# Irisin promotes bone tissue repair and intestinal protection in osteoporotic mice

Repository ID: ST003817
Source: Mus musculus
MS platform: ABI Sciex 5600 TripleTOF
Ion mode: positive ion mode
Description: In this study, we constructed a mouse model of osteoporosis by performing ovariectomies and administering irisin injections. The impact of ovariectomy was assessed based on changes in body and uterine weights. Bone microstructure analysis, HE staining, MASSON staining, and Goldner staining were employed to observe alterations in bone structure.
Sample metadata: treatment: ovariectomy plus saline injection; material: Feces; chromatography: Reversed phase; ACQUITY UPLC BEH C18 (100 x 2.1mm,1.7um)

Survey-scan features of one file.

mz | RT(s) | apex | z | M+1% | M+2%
207.0290 | 46 | 9.5e5 | - | - | -
124.5314 | 46 | 9.2e6 | - | - | -
158.0302 | 46 | 3.9e6 | - | - | -
163.9781 | 46 | 3.6e6 | - | - | -
289.1401 | 46 | 3.6e6 | - | - | -
201.9342 | 46 | 3.5e6 | - | - | -
236.1498 | 46 | 3.4e6 | - | - | -
310.0449 | 46 | 3.3e6 | - | - | -
185.9603 | 46 | 3.0e6 | - | - | -
202.1918 | 46 | 2.5e6 | - | - | -
325.2009 | 46 | 2.4e6 | - | - | -
123.5360 | 46 | 1.8e6 | - | - | -
260.1977 | 46 | 1.6e6 | - | - | -
165.5300 | 46 | 1.6e6 | - | - | -
342.1403 | 46 | 1.5e6 | - | - | -
185.1153 | 46 | 1.5e6 | - | - | -
202.0481 | 46 | 1.3e6 | - | - | -
84.9119 | 46 | 1.2e6 | - | - | -
199.0569 | 46 | 1.1e6 | - | - | -
216.0361 | 46 | 1.0e6 | - | - | -
212.1763 | 46 | 9.0e5 | - | - | -
143.0505 | 47 | 9.3e6 | - | - | -
224.1133 | 47 | 6.6e6 | - | - | -
192.0558 | 47 | 6.2e6 | - | - | -
134.0451 | 47 | 5.4e6 | - | - | -
139.5312 | 47 | 5.3e6 | - | - | -
148.0043 | 47 | 4.9e6 | - | - | -
130.5260 | 47 | 4.6e6 | - | - | -
164.5313 | 47 | 4.5e6 | - | - | -
175.1193 | 47 | 4.4e6 | - | - | -
273.1451 | 47 | 3.8e6 | - | - | -
124.0247 | 47 | 3.8e6 | - | - | -
262.0694 | 47 | 3.4e6 | - | - | -
113.5320 | 47 | 3.2e6 | - | - | -
143.0191 | 47 | 3.1e6 | - | - | -
113.0235 | 47 | 3.0e6 | - | - | -
200.0687 | 47 | 2.9e6 | - | - | -
203.5638 | 47 | 2.5e6 | - | - | -
328.0554 | 47 | 2.4e6 | - | - | -
121.0688 | 47 | 2.0e6 | - | - | -
